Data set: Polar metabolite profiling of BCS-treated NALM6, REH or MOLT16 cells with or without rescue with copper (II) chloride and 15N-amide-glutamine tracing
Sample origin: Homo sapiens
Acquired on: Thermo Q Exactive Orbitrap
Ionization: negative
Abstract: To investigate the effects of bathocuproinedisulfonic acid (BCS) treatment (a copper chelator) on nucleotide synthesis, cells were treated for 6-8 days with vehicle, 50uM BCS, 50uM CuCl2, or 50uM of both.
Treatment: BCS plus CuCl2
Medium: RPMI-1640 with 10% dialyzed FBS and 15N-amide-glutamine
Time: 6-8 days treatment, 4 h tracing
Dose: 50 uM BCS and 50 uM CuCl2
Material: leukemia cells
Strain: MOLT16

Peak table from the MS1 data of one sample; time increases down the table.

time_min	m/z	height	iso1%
18.88	156.014	2.7e5	-
18.88	860.382	1.8e5	-
18.90	229.027	1.9e5	-
18.90	909.034	1.5e5	-
18.90	845.726	1.4e5	-
18.90	852.715	1.4e5	-
18.93	162.954	5.4e5	-
18.93	188.931	2.5e5	-
18.93	171.141	1.6e5	-
18.93	246.943	1.4e5	-
18.95	228.838	2.9e5	-
18.95	838.391	2.5e5	-
18.95	873.712	2.4e5	-
18.95	122.933	1.7e5	-
18.95	388.888	1.6e5	-
18.97	163.016	5.2e5	-
18.97	266.930	3.5e5	-
18.97	228.917	3.1e5	-
18.97	122.964	3.0e5	-
18.97	185.113	2.7e5	-
18.97	189.009	1.9e5	-
18.97	295.039	1.8e5	-
19.00	984.174	3.3e5	-
19.00	182.924	3.0e5	-
19.00	123.005	2.2e5	-
19.00	228.951	1.8e5	-
19.00	438.866	1.5e5	-
19.02	162.969	8.6e5	-
19.02	228.923	8.2e5	-
19.02	352.863	5.6e5	-
19.02	163.995	4.4e5	-
19.02	122.964	3.2e5	-
19.02	188.957	2.6e5	-
19.02	334.737	2.5e5	-
19.02	354.860	2.4e5	-
19.02	384.876	2.2e5	-
19.02	103.414	2.1e5	-
19.04	228.842	4.4e5	-
19.04	294.772	2.4e5	-
19.04	400.659	2.3e5	-
19.05	189.944	1.7e6	-
19.05	732.093	8.1e5	-
19.05	286.891	6.3e5	-
19.05	739.761	5.8e5	-
19.05	162.906	5.6e5	-
19.05	188.931	4.9e5	-
19.05	860.381	4.0e5	-
19.05	825.060	3.7e5	83
19.05	378.886	3.2e5	-
19.05	898.708	3.0e5	-
19.05	306.922	2.4e5	-
19.05	188.873	2.1e5	-
19.05	244.906	2.1e5	-
19.05	73.978	1.8e5	-
19.05	356.885	1.8e5	-
19.05	347.908	1.7e5	-
19.07	683.775	2.3e5	-
19.07	190.945	8.5e5	-
19.07	789.739	5.2e5	-
19.07	979.343	4.9e5	-
19.07	873.712	4.0e5	-
19.07	315.402	3.7e5	-
19.07	243.980	3.4e5	-
19.07	707.771	3.0e5	-
19.07	661.450	2.6e5	-
19.07	400.904	2.1e5	-
19.07	356.904	2.0e5	-
19.07	944.355	1.8e5	-
19.07	228.970	1.4e5	-
19.09	310.936	2.3e6	-
19.09	309.951	2.1e6	7
19.09	376.907	1.9e6	-
19.09	82.975	1.7e6	-
19.09	613.801	1.7e6	-
19.09	164.965	1.6e6	-
19.09	416.900	1.5e6	-
19.09	277.925	1.3e6	-
19.09	802.737	1.3e6	-
19.09	758.754	1.2e6	-
19.09	171.962	9.5e5	-
19.09	482.872	9.4e5	-
19.09	873.378	7.8e5	-
19.09	343.897	6.7e5	-
19.09	164.979	6.5e5	-
19.09	270.929	6.5e5	-
19.09	185.977	6.3e5	-
19.09	156.956	6.1e5	-
19.09	237.933	5.5e5	-
19.09	334.880	5.0e5	-
19.09	548.830	4.9e5	-
19.09	402.884	4.9e5	-
19.09	408.884	4.1e5	-
19.09	244.964	4.0e5	-
19.09	82.973	3.8e5	-
19.09	228.917	3.4e5	-
19.09	895.703	3.3e5	-
19.09	620.813	3.3e5	-
19.09	732.427	3.1e5	-
19.09	99.007	3.0e5	-
19.09	567.832	2.8e5	-
